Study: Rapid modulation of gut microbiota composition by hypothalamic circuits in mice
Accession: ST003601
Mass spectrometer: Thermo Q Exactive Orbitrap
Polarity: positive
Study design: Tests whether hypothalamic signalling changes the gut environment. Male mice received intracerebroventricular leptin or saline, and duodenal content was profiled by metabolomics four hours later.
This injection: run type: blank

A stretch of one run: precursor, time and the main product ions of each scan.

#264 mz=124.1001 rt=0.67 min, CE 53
major [15-50%]: 79.0546, 76.0911
dominant [50-100%]: 77.0915

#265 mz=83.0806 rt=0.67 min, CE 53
dominant [50-100%]: 59.6942, 77.7725, 67.4190, 52.1923, 60.1914, 59.7705, 50.4434

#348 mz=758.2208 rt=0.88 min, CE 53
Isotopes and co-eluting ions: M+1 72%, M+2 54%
minor [4-15%]: 225.0426, 79.0211, 283.0304, 62.9899, 149.0452, 61.0107, 344.9757, 81.0003, 102.0370, 266.9990, 503.1061
major [15-50%]: 114.0734, 73.0469, 167.0555, 299.0617, 227.0224
dominant [50-100%]: 91.0574, 758.2222

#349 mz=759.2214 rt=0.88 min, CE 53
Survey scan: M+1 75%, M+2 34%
minor [4-15%]: 227.0222, 299.0615, 225.0434, 62.9899, 61.0107, 92.0041, 149.0449, 81.0003, 300.0621, 283.0302, 92.0560, 102.0374
major [15-50%]: 114.0735, 73.0468, 79.0211, 167.0556
dominant [50-100%]: 91.0574, 759.2224

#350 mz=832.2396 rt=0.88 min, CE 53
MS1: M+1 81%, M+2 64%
minor [4-15%]: 79.0211, 299.0614, 227.0225, 225.0432, 62.9900, 283.0300, 285.0091, 92.0026, 61.0107, 355.0708, 149.0452, 81.0005, 268.9787
major [15-50%]: 114.0735, 73.0469, 167.0555
dominant [50-100%]: 91.0574, 832.2408

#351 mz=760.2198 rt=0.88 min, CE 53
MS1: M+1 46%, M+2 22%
minor [4-15%]: 92.0029, 225.0429, 62.9899, 227.0217, 299.0613, 61.0108, 81.0004, 283.0312, 102.0372, 149.0453, 93.0543, 344.9801
major [15-50%]: 114.0734, 73.0469, 79.0210, 167.0556
dominant [50-100%]: 91.0574, 760.2213

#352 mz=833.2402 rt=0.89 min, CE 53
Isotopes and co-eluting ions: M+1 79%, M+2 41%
minor [4-15%]: 79.0210, 167.0556, 227.0224, 62.9898, 225.0432, 61.0108, 81.0004, 299.0625, 102.0372, 91.9999, 214.9866, 95.0162, 355.0709, 229.0020
major [15-50%]: 114.0734, 73.0468
dominant [50-100%]: 91.0574, 833.2409

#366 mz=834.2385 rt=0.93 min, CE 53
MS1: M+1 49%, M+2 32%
minor [4-15%]: 264.3146, 386.4373, 673.9223, 79.0208, 149.0449, 61.0107, 73.0432
major [15-50%]: 114.0733, 73.0468, 91.9988, 780.0708, 233.8136
dominant [50-100%]: 91.0574, 834.2385, 92.0050

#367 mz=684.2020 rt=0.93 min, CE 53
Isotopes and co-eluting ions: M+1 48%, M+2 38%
major [15-50%]: 619.9796, 73.0472, 227.0251, 114.0739, 272.7065, 79.0215, 169.0206
dominant [50-100%]: 684.2020, 91.0577, 92.0031

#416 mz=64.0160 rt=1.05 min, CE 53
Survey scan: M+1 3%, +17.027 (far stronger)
dominant [50-100%]: 56.5305

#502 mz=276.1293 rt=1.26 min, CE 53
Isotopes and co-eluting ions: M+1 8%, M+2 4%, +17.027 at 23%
trace [0-4%]: 61.0019
minor [4-15%]: 95.0623, 138.0490, 136.0877, 138.1037, 137.0960, 152.1196, 91.0396, 122.0723, 229.1207, 124.0879, 92.0023, 115.0882, 164.1925, 100.0974
major [15-50%]: 180.1143
dominant [50-100%]: 276.1293, 63.0176

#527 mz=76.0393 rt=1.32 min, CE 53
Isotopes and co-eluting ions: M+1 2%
major [15-50%]: 73.9394, 64.6024
dominant [50-100%]: 58.0654

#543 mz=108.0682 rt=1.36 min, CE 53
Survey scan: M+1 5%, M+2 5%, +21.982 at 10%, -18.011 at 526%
major [15-50%]: 92.0023, 102.8579
dominant [50-100%]: 63.0000

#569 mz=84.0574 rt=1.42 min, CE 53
major [15-50%]: 51.0343
dominant [50-100%]: 56.0498

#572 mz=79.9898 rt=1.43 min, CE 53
dominant [50-100%]: 60.2454, 50.9219, 70.2922, 50.2275

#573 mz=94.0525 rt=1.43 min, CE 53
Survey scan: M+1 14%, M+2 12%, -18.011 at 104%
dominant [50-100%]: 52.0185, 92.0029, 56.0135, 65.9327

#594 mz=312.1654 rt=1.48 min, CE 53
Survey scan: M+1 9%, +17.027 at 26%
major [15-50%]: 114.0728, 130.0679, 98.0782, 127.0757, 111.0655, 225.8288, 54.8950, 59.9338
dominant [50-100%]: 312.1665, 101.0694

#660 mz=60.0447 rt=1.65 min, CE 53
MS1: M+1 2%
minor [4-15%]: 60.0447
dominant [50-100%]: 60.0811

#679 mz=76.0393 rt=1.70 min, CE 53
dominant [50-100%]: 58.0656, 70.4488, 72.0866, 58.5303, 68.4767

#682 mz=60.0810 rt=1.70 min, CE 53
minor [4-15%]: 60.0447
dominant [50-100%]: 60.0811

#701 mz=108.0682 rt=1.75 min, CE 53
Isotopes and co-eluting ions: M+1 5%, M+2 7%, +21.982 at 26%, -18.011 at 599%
major [15-50%]: 93.0570, 67.9467
dominant [50-100%]: 62.9999

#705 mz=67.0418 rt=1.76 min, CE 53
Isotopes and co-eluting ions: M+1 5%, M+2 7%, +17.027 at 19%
dominant [50-100%]: 51.8931, 55.5417

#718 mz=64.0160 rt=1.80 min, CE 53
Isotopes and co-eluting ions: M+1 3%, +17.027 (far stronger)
dominant [50-100%]: 56.1757, 61.9205, 57.9832

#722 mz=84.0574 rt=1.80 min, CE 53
major [15-50%]: 75.0412
dominant [50-100%]: 56.0497

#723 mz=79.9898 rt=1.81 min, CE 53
dominant [50-100%]: 65.6741, 60.2651, 59.2850, 71.6096

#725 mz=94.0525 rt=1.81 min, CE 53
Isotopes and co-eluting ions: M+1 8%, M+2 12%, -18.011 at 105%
major [15-50%]: 50.3073
dominant [50-100%]: 94.0526, 52.0186, 68.4939, 51.7197

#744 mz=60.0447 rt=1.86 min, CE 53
dominant [50-100%]: 50.2839, 50.9729

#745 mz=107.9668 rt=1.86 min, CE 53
major [15-50%]: 92.0047, 52.0189
dominant [50-100%]: 62.9999

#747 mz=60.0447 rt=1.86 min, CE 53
dominant [50-100%]: 50.1799

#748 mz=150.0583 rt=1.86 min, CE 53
major [15-50%]: 93.0571, 109.1287, 92.0039
dominant [50-100%]: 56.0498, 61.0108, 104.0531
